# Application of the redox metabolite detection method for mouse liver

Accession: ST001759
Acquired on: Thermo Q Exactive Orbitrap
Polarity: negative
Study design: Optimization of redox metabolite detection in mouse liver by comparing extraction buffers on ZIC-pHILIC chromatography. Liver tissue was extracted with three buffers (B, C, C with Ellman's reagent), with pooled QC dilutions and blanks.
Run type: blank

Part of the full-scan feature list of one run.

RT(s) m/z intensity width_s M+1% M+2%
123 299.259 1.4e4 15 - -
123 254.907 1.4e4 6 - -
123 83.025 1.3e4 12 - -
123 167.058 1.2e4 14 - -
123 315.058 1.2e4 17 - -
123 162.983 1.1e4 12 - -
124 212.075 2.3e4 47 - -
124 213.150 2.0e4 15 - -
124 145.087 1.9e4 11 - -
124 163.040 1.7e4 11 - -
124 187.134 1.6e4 8 - -
126 137.097 1.2e4 9 - -
126 121.066 1.1e4 8 - -
127 187.061 2.1e4 39 - -
127 236.979 2.1e4 3 - -
127 699.482 1.7e4 8 - -
127 275.935 1.5e4 9 - -
127 236.079 1.3e4 5 - -
127 341.206 1.2e4 9 - -
127 351.162 1.2e4 3 - -
127 425.258 1.1e4 21 - -
129 180.989 2.2e4 18 - -
129 165.997 2.0e4 17 - -
129 132.930 1.6e4 14 - -
129 108.046 1.6e4 29 - -
129 402.888 1.3e4 5 - -
129 250.152 1.3e4 6 - -
130 251.202 1.7e4 9 - -
130 96.970 1.3e4 6 - -
130 226.181 1.3e4 5 - -
132 166.044 2.1e4 20 - -
132 162.093 2.1e4 119 - -
132 77.970 1.5e4 6 - -
132 221.118 1.5e4 6 - -
132 166.051 1.4e4 36 - -
132 299.914 1.4e4 14 - -
132 154.943 1.4e4 15 - -
132 166.015 1.2e4 12 - -
132 91.773 1.2e4 6 - -
132 214.190 1.1e4 8 - -
133 242.176 2.0e4 12 - -
133 395.390 1.8e4 12 - -
133 125.900 1.8e4 17 - -
133 268.924 1.2e4 20 - -
133 410.162 1.2e4 6 - -
135 221.155 2.4e4 13 - -
135 699.482 2.0e4 8 - -
135 293.143 1.8e4 9 - -
135 219.940 1.6e4 23 - -
135 172.106 1.5e4 24 - -
135 230.986 1.4e4 8 - -
135 321.174 1.3e4 15 - -
135 197.082 1.3e4 9 - -
135 462.994 1.2e4 10 - -
136 431.031 1.4e4 8 - -
136 130.993 2.0e4 18 - -
136 112.999 2.0e4 68 - -
136 275.169 1.7e4 9 - -
136 241.181 1.5e4 3 - -
136 295.228 1.5e4 20 - -
136 188.093 1.3e4 14 - -
136 169.135 1.3e4 8 - -
136 421.227 1.2e4 9 - -
136 88.049 1.2e4 6 - -
138 123.009 1.7e4 32 - -
138 186.115 1.7e4 12 - -
138 97.030 1.7e4 24 - -
138 224.028 1.6e4 7 - -
138 336.899 1.5e4 8 - -
138 403.265 1.5e4 8 - -
138 355.188 1.5e4 12 - -
138 153.056 1.4e4 18 - -
138 377.237 1.3e4 14 - -
138 227.166 1.2e4 6 - -
138 307.195 1.2e4 6 - -
138 365.881 1.2e4 5 - -
138 490.874 1.2e4 6 - -
139 169.992 2.4e4 44 - -
139 206.163 1.9e4 30 - -
139 77.970 1.7e4 14 - -
139 142.051 1.6e4 11 - -
139 162.020 1.2e4 6 - -
140 225.008 1.9e4 12 - -
141 267.144 2.2e4 42 - -
141 125.061 2.1e4 74 - -
141 152.072 1.9e4 6 - -
141 163.040 1.8e4 8 - -
141 466.989 1.3e4 9 - -
141 353.343 1.1e4 11 - -
141 185.964 1.1e4 8 - -
142 409.167 1.3e4 11 - -
142 206.047 2.3e4 65 - -
142 154.943 2.2e4 8 - -
142 139.938 2.0e4 12 - -
142 145.087 1.9e4 20 - -
142 83.025 1.7e4 12 - -
142 235.134 1.7e4 12 - -
142 130.051 1.7e4 17 - -
142 251.202 1.5e4 8 - -
142 402.888 1.4e4 8 - -
142 255.247 1.3e4 5 - -
142 235.954 1.2e4 5 - -
142 267.160 1.1e4 6 - -
144 136.974 2.4e4 30 - -
144 179.056 2.2e4 23 - -
144 277.217 1.9e4 8 - -
144 123.020 1.7e4 9 - -
144 166.044 1.6e4 9 - -
144 162.983 1.4e4 17 - -
144 164.955 1.4e4 8 - -
144 323.169 1.2e4 3 - -
145 236.174 1.8e4 6 - -
145 213.150 1.7e4 30 - -
145 123.045 1.6e4 14 - -
145 234.150 1.4e4 5 - -
145 102.064 1.4e4 14 - -
145 159.973 1.4e4 9 - -
147 186.115 2.0e4 9 - -
147 192.103 1.7e4 8 - -
147 83.014 1.4e4 17 - -
147 279.907 1.3e4 8 - -
147 165.056 1.2e4 11 - -
147 295.138 1.1e4 5 - -
147 213.077 1.1e4 18 - -
147 336.870 1.1e4 8 - -
148 341.115 2.1e4 15 - -
148 151.051 1.7e4 15 - -
148 372.067 1.6e4 12 - -
148 396.147 1.5e4 6 - -
148 167.108 1.5e4 9 - -
148 460.847 1.3e4 3 - -
150 262.908 2.3e4 14 - -
150 221.118 2.1e4 6 - -
150 240.059 2.0e4 5 - -
150 376.862 1.7e4 7 - -
150 154.015 1.6e4 30 - -
150 328.879 1.6e4 13 - -
150 166.066 1.5e4 12 - -
150 168.030 1.4e4 8 - -
150 285.271 1.4e4 10 - -
150 105.960 1.3e4 14 - -
150 365.178 1.2e4 5 - -
150 315.058 1.2e4 5 - -
151 140.035 1.6e4 27 - -
151 117.929 1.5e4 11 - -
151 225.150 1.5e4 11 - -
151 250.948 1.4e4 26 - -
151 130.051 1.3e4 8 - -
151 361.888 1.1e4 5 - -
153 180.958 1.7e4 14 - -
153 130.087 1.6e4 15 - -
153 227.129 1.5e4 6 - -
153 211.145 1.3e4 12 - -
153 126.056 1.3e4 8 - -
153 108.046 1.1e4 6 - -
154 116.072 1.8e4 27 - -
154 102.064 1.6e4 11 - -
154 259.921 1.5e4 23 - -
154 197.082 1.4e4 8 - -
154 224.028 1.3e4 16 - -
154 239.165 1.3e4 8 - -
154 153.031 1.3e4 6 - -
156 143.035 2.3e4 24 - -
156 201.077 2.2e4 20 - -
156 251.165 1.9e4 3 - -
156 142.051 1.6e4 9 - -
156 246.930 1.5e4 5 - -
156 440.861 1.3e4 5 - -
156 119.050 1.3e4 26 - -
156 336.899 1.3e4 5 - -
156 460.848 1.3e4 23 - -
156 241.057 1.1e4 11 - -
157 416.843 1.3e4 8 - -
157 101.981 2.2e4 69 - -
157 253.145 1.8e4 33 - -
157 223.077 1.7e4 18 - -
157 166.044 1.6e4 32 - -
157 312.011 1.5e4 3 - -
157 125.900 1.3e4 17 - -
157 315.058 1.3e4 11 - -
157 153.992 1.2e4 15 - -
157 490.874 1.2e4 3 - -
159 163.040 1.7e4 17 - -
159 212.075 1.7e4 12 - -
159 197.097 1.4e4 18 - -
159 254.907 1.3e4 17 - -
159 97.041 1.3e4 8 - -
159 311.178 1.3e4 5 - -
159 227.165 1.2e4 9 - -
159 295.138 1.2e4 12 - -
159 139.938 1.2e4 8 - -
159 169.135 1.2e4 6 - -
159 113.036 1.1e4 6 - -
160 395.390 2.0e4 15 - -
160 130.095 1.7e4 12 - -
160 77.970 1.7e4 11 - -
160 116.035 1.6e4 14 - -
160 241.181 1.3e4 3 - -
160 285.271 1.2e4 15 - -
160 377.237 1.2e4 9 - -
